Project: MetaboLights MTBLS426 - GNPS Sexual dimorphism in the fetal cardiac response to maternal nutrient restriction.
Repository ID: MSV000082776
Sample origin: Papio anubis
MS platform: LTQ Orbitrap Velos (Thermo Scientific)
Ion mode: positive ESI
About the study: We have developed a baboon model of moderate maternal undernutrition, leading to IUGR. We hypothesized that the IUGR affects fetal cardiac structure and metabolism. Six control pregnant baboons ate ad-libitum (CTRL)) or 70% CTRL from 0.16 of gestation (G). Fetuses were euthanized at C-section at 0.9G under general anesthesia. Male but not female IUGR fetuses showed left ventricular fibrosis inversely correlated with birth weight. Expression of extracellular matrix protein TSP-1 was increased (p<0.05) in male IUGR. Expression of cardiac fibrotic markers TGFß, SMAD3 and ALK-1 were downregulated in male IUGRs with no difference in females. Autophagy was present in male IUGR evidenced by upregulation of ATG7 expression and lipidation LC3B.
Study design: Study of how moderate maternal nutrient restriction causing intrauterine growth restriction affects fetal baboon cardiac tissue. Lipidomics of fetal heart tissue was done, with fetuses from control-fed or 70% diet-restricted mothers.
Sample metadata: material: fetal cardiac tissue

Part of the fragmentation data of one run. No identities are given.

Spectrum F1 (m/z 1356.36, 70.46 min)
* 281.048 , 210
* 282.104 , 154
* 283.072 , 237
* 325.004 , 208
* 326.952 , 309
* 327.988 , 127
* 329.004 , 165
* 341.030 , 438
* 342.114 , 305
* 342.996 , 562
* 344.088 , 155
* 355.057 , 599
* 356.107 , 660
* 357.073 , 849
* 358.085 , 415
* 359.145 , 171
* 415.132 , 131
* 429.101 , 742
* 430.150 , 532
* 431.069 , 1000
* 432.149 , 705
* 433.121 , 501
* 503.194 , 247
* 504.125 , 327
* 505.108 , 354
* 506.213 , 302
* 507.118 , 177
* 1339.172 , 214

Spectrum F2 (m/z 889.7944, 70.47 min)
* 313.332 , 102
* 339.334 , 94
* 533.561 , 156
* 551.608 , 250
* 559.667 , 88
* 569.500 , 109
* 577.628 , 180
* 578.610 , 103
* 579.753 , 115
* 580.604 , 74
* 588.656 , 67
* 589.646 , 190
* 590.647 , 272
* 591.678 , 261
* 592.645 , 220
* 595.716 , 53
* 600.644 , 117
* 601.652 , 168
* 602.666 , 172
* 603.711 , 167
* 604.734 , 66
* 607.546 , 91
* 615.703 , 75
* 616.822 , 61
* 633.651 , 82
* 854.867 , 101
* 872.010 , 405
* 872.940 , 1000

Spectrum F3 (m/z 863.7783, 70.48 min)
* 197.007 , 234
* 287.268 , 286
* 313.374 , 506
* 339.304 , 347
* 489.565 , 121
* 507.517 , 446
* 515.551 , 151
* 525.607 , 352
* 533.591 , 627
* 543.625 , 236
* 551.583 , 1000
* 563.646 , 104
* 564.701 , 170
* 566.758 , 109
* 569.647 , 366
* 575.633 , 94
* 576.589 , 104
* 577.623 , 319
* 578.747 , 114
* 581.577 , 164
* 589.623 , 185
* 590.723 , 153
* 607.643 , 222
* 667.700 , 93
* 807.886 , 100
* 831.741 , 129
* 845.848 , 492
* 846.807 , 338

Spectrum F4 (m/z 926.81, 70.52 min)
* 287.229 , 47
* 577.630 , 78
* 578.664 , 151
* 579.651 , 99
* 603.694 , 261
* 604.679 , 710
* 605.665 , 512
* 624.638 , 43
* 625.646 , 113
* 626.650 , 271
* 627.645 , 250
* 628.702 , 42
* 651.626 , 41
* 652.680 , 122
* 653.685 , 128
* 891.938 , 64
* 908.973 , 344
* 909.918 , 1000

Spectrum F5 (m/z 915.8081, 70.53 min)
* 339.305 , 69
* 559.661 , 79
* 577.639 , 190
* 587.562 , 148
* 588.622 , 112
* 590.642 , 73
* 592.564 , 72
* 600.678 , 135
* 601.730 , 74
* 603.587 , 86
* 604.669 , 246
* 605.665 , 204
* 606.759 , 159
* 615.583 , 226
* 616.637 , 225
* 617.700 , 134
* 618.671 , 201
* 627.741 , 79
* 630.650 , 96
* 645.604 , 166
* 659.671 , 288
* 660.652 , 76
* 784.597 , 69
* 879.331 , 95
* 880.060 , 71
* 897.123 , 351
* 897.920 , 835
* 898.866 , 1000

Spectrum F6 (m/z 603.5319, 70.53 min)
* 93.070 , 132
* 95.085 , 608
* 96.089 , 29
* 97.101 , 302
* 99.080 , 25
* 107.085 , 141
* 109.101 , 448
* 111.080 , 39
* 111.117 , 146
* 121.101 , 410
* 123.117 , 195
* 125.132 , 27
* 133.101 , 26
* 135.117 , 380
* 137.132 , 91
* 139.112 , 42
* 147.117 , 27
* 149.132 , 203
* 151.148 , 79
* 153.127 , 61
* 163.148 , 94
* 165.164 , 73
* 177.164 , 38
* 191.179 , 27
* 247.242 , 177
* 263.237 , 53
* 265.253 , 321
* 603.534 , 1000

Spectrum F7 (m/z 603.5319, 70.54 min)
* 135.060 , 98
* 149.051 , 108
* 151.053 , 43
* 163.117 , 70
* 177.095 , 44
* 245.177 , 61
* 247.241 , 232
* 263.215 , 134
* 264.258 , 75
* 265.238 , 1000
* 266.257 , 92
* 319.268 , 212
* 320.303 , 134
* 321.289 , 213
* 339.334 , 238
* 340.341 , 55
* 341.353 , 43
* 511.651 , 43
* 528.634 , 101
* 529.588 , 200
* 546.587 , 118
* 547.653 , 73

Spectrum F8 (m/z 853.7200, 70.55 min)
* 551.635 , 66
* 553.621 , 49
* 554.640 , 55
* 571.599 , 271
* 573.614 , 356
* 575.624 , 106
* 577.644 , 72
* 578.628 , 72
* 579.636 , 72
* 580.658 , 48
* 597.611 , 1000
* 599.602 , 266
* 625.645 , 48

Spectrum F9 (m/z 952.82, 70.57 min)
* 576.667 , 45
* 602.724 , 72
* 603.750 , 134
* 604.738 , 209
* 605.735 , 114
* 629.767 , 69
* 630.778 , 117
* 631.751 , 69
* 649.710 , 51
* 650.714 , 93
* 651.716 , 136
* 652.738 , 233
* 653.754 , 216
* 654.731 , 118
* 655.754 , 85
* 678.749 , 91
* 679.748 , 62
* 918.013 , 56
* 935.019 , 553
* 936.001 , 1000

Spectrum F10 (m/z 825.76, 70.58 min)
* 523.689 , 83
* 524.641 , 172
* 525.598 , 260
* 526.609 , 170
* 549.607 , 85
* 550.620 , 436
* 551.638 , 915
* 552.633 , 1000
* 553.618 , 619
* 554.626 , 516
* 578.690 , 116
* 579.689 , 209
* 580.668 , 210
* 808.868 , 154

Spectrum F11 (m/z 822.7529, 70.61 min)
* 521.589 , 43
* 523.577 , 311
* 549.621 , 1000
* 551.586 , 813
* 577.620 , 266
* 805.835 , 77

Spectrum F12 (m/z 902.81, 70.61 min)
* 601.765 , 389
* 602.751 , 1000
* 603.706 , 726
* 604.707 , 412
* 605.689 , 235
* 867.984 , 69
* 884.970 , 365
* 885.964 , 540
